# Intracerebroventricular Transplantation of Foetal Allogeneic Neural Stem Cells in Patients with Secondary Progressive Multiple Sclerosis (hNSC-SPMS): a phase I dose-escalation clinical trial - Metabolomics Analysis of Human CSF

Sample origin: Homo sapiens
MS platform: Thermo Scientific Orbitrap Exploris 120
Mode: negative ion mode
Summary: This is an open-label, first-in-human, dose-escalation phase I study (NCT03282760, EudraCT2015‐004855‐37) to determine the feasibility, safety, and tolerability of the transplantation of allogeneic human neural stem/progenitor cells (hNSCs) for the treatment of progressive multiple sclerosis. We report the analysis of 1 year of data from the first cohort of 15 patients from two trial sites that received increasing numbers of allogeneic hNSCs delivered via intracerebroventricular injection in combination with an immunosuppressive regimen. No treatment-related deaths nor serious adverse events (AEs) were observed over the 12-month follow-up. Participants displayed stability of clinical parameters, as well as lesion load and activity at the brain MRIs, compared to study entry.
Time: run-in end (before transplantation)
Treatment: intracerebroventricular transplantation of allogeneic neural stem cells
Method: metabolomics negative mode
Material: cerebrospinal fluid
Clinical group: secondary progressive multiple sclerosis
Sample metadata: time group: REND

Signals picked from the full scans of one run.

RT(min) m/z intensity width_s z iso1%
2.16 277.0334 9.4e5 1 - -
2.16 409.1904 7.7e5 1 - -
2.16 461.1161 7.6e5 8 1 45
2.16 383.1747 4.7e5 8 - -
2.16 521.1373 4.0e5 2 - -
2.16 745.1382 1.8e5 4 - -
2.16 142.0203 1.6e5 7 - -
2.16 820.6068 1.5e5 6 - -
2.16 444.1425 1.4e5 3 - -
2.16 98.0248 1.2e5 5 - -
2.16 207.1390 5.9e5 1 - -
2.16 169.0170 4.8e5 1 - -
2.16 301.0057 4.8e5 2 - -
2.16 495.2997 2.5e5 2 - -
2.16 155.8741 1.9e5 2 - -
2.16 818.5914 1.8e5 4 - -
2.16 135.0427 1.8e5 4 - -
2.16 161.9136 1.8e5 2 - -
2.16 71.0139 1.4e5 5 - -
2.17 562.9972 1.2e6 1 1 36
2.17 528.0706 2.1e5 4 - -
2.17 253.0753 9.4e5 1 - -
2.17 463.3281 7.8e5 1 1 26
2.18 453.2709 1.4e6 12 - -
2.18 375.0598 7.4e5 1 - -
2.18 565.3962 3.4e5 1 - -
2.18 614.3580 2.2e5 4 - -
2.18 171.1027 1.9e5 4 - -
2.18 315.0578 1.4e6 2 - -
2.18 452.0723 1.3e6 1 - -
2.18 435.0821 9.4e5 1 - -
2.18 446.1704 8.5e5 7 1 20
2.18 168.0197 7.4e5 2 - -
2.18 80.9168 5.7e5 38 - -
2.18 357.0682 4.6e5 1 - -
2.18 379.0504 3.6e5 1 - -
2.18 454.0695 2.7e5 1 - -
2.18 429.0473 2.6e5 1 - -
2.18 521.2194 1.7e5 4 - -
2.18 227.0221 1.3e5 4 - -
2.18 391.1254 1.1e5 2 - -
2.18 115.0765 9.2e4 3 - -
2.19 335.0032 1.4e6 1 - -
2.19 347.0288 1.2e6 1 - -
2.19 337.0002 6.7e5 1 - -
2.19 587.2205 5.3e5 1 - -
2.19 282.9948 5.1e5 1 - -
2.19 241.2173 2.7e5 3 - -
2.19 255.1966 2.7e5 3 - -
2.19 365.0501 2.7e5 4 - -
2.19 431.3377 2.6e5 3 - -
2.19 521.0830 2.3e5 1 - -
2.19 247.0439 2.1e5 2 - -
2.19 317.0547 1.8e5 2 - -
2.19 307.2004 1.6e5 4 - -
2.19 393.1045 1.5e5 4 - -
2.19 611.3290 1.3e5 2 - -
2.19 212.8348 1.1e5 2 - -
2.19 495.0489 5.1e5 1 - -
2.19 277.1809 3.0e5 1 - -
2.19 224.8036 1.7e5 4 - -
2.19 450.2972 1.5e5 5 - -
2.19 341.1969 1.4e5 4 - -
2.19 160.0377 1.3e5 7 - -
2.19 445.3535 1.4e6 3 1 30
2.19 509.0645 1.1e6 1 1 39
2.19 387.1249 3.1e5 1 - -
2.19 392.3173 2.6e5 4 - -
2.19 821.1160 2.2e5 6 - -
2.19 409.1361 2.2e5 2 - -
2.19 253.1445 1.6e5 2 - -
2.19 217.1233 8.1e4 2 - -
2.20 161.0459 1.2e6 1 - -
2.20 112.9856 1.0e6 4 - -
2.20 307.1944 6.8e5 6 - -
2.20 403.2886 6.7e5 5 - -
2.20 443.1958 4.4e5 8 - -
2.20 227.1653 2.7e5 1 - -
2.20 421.3091 2.2e5 3 - -
2.20 253.1809 2.0e5 2 - -
2.20 305.0314 2.0e5 1 - -
2.20 403.3247 2.0e5 5 - -
2.20 335.1349 1.9e5 2 - -
2.20 501.4162 1.7e5 3 - -
2.20 455.2676 1.5e5 3 - -
2.20 367.0471 1.4e5 2 - -
2.20 153.8686 1.2e5 3 - -
2.20 409.2622 9.1e4 2 - -
2.20 523.2163 8.4e4 4 - -
2.20 894.1566 7.8e5 4 - -
2.20 375.0787 6.8e5 1 1 19
2.20 194.0823 5.8e5 1 - -
2.20 315.0215 4.5e5 2 - -
2.20 473.3851 4.3e5 8 - -
2.20 253.2172 3.9e5 4 - -
2.20 454.2739 3.2e5 9 - -
2.20 391.0912 2.8e5 2 - -
2.20 670.1756 2.7e5 6 - -
2.20 92.9280 2.6e5 4 - -
2.20 701.5941 2.5e5 4 - -
2.20 897.1533 2.5e5 6 - -
2.20 441.0480 2.0e5 2 - -
2.20 312.1721 1.2e5 4 - -
2.20 549.2895 1.1e5 1 - -
2.20 872.6945 1.1e5 2 - -
2.20 135.9710 9.1e4 2 - -
2.20 384.1770 7.8e4 2 - -
2.20 423.1446 7.4e4 2 - -
2.21 313.2385 1.0e6 1 1 19
2.21 327.2178 9.2e5 2 - -
2.21 470.2865 1.6e5 4 - -
2.21 115.0401 1.3e5 4 - -
2.21 149.9447 1.2e5 3 - -
2.21 859.0904 1.1e5 2 - -
2.21 503.1626 1.1e5 2 - -
2.21 306.2013 1.2e6 6 - -
2.21 392.3093 7.8e5 6 - -
2.21 311.0630 6.6e5 1 - -
2.21 411.1697 4.9e5 7 - -
2.21 129.0557 1.7e5 7 - -
2.21 312.0622 1.6e5 2 - -
2.21 611.4014 1.5e5 4 - -
2.21 823.1145 1.5e5 4 - -
2.21 372.2941 1.3e5 4 - -
2.21 195.1391 9.0e4 2 - -
2.21 761.1506 8.9e4 2 - -
2.22 241.1809 7.0e5 2 - -
2.22 895.1549 5.7e5 6 1 66
2.22 279.1965 2.9e5 1 - -
2.22 417.2679 2.2e5 7 - -
2.22 427.1822 1.9e5 4 - -
2.22 381.1953 1.6e5 4 - -
2.22 611.3835 1.5e5 6 - -
2.22 806.1041 1.2e5 4 - -
2.22 391.0195 1.3e6 1 1 27
2.22 517.0462 1.2e6 1 1 32
2.22 283.1551 7.3e5 1 - -
2.22 306.1968 6.1e5 7 - -
2.22 463.0590 6.0e5 1 1 41
2.22 544.0652 4.3e5 1 - -
2.22 433.0293 3.3e5 1 - -
2.22 318.9798 3.1e5 1 - -
2.22 418.3443 2.9e5 3 - -
2.22 377.0037 2.7e5 2 - -
2.22 385.2599 2.5e5 2 - -
2.22 342.1729 1.5e5 3 - -
2.22 441.2630 1.4e5 4 - -
2.22 451.2913 1.3e5 3 - -
2.22 309.2073 1.3e5 2 - -
2.22 308.1979 9.6e4 2 - -
2.22 539.3262 9.2e4 2 - -
2.23 311.2229 8.4e5 2 1 18
2.23 353.1996 2.7e5 3 - -
2.23 381.2412 2.4e5 2 - -
2.23 284.9744 2.2e5 2 - -
2.23 331.0506 2.0e5 1 - -
2.23 368.2189 1.7e5 3 - -
2.23 132.9002 1.5e5 3 - -
2.23 466.3102 1.4e5 2 - -
2.23 223.0823 1.4e5 3 - -
2.23 137.8919 1.3e5 4 - -
2.23 391.2703 1.2e5 1 - -
2.23 348.2033 1.2e5 3 - -
2.23 335.1174 1.1e5 1 - -
2.23 522.1379 8.3e4 3 - -
2.23 375.0420 1.3e6 1 - -
2.23 225.0076 1.0e6 2 - -
2.23 405.2858 8.8e5 2 1 22
2.23 240.0229 8.1e5 1 - -
2.23 136.8917 7.6e5 4 - -
2.23 301.0300 4.3e5 2 - -
2.23 361.2781 2.0e5 4 - -
2.23 509.2612 1.9e5 3 - -
2.23 275.0544 1.8e5 3 - -
2.23 343.2489 1.3e5 2 - -
2.23 226.0072 1.2e5 2 - -
2.23 389.0766 1.2e6 1 - -
2.23 563.3806 1.1e6 1 - -
2.23 417.3406 1.1e6 5 - -
2.23 893.1562 1.0e6 4 - -
2.23 339.1789 7.9e5 1 - -
2.23 83.0502 7.6e5 1 - -
2.23 519.3907 7.1e5 5 - -
2.23 225.1496 7.1e5 2 1 20
2.23 435.0818 5.8e5 1 - -
2.23 449.2945 5.6e5 4 - -
2.23 669.1748 4.4e5 4 - -
2.23 449.0978 4.2e5 1 - -
2.23 377.2991 3.8e5 4 - -
2.23 259.1191 3.8e5 1 - -
2.23 169.8336 3.5e5 3 - -
2.23 593.3732 3.4e5 6 - -
2.23 428.0492 3.4e5 1 - -
2.23 433.0121 2.3e5 2 - -
2.23 161.9136 2.2e5 4 - -
2.23 655.1592 2.1e5 3 - -
2.23 593.1225 2.0e5 4 - -
2.23 507.0306 1.8e5 6 - -
2.23 645.1302 1.5e5 3 - -
2.23 378.2938 1.4e5 3 - -
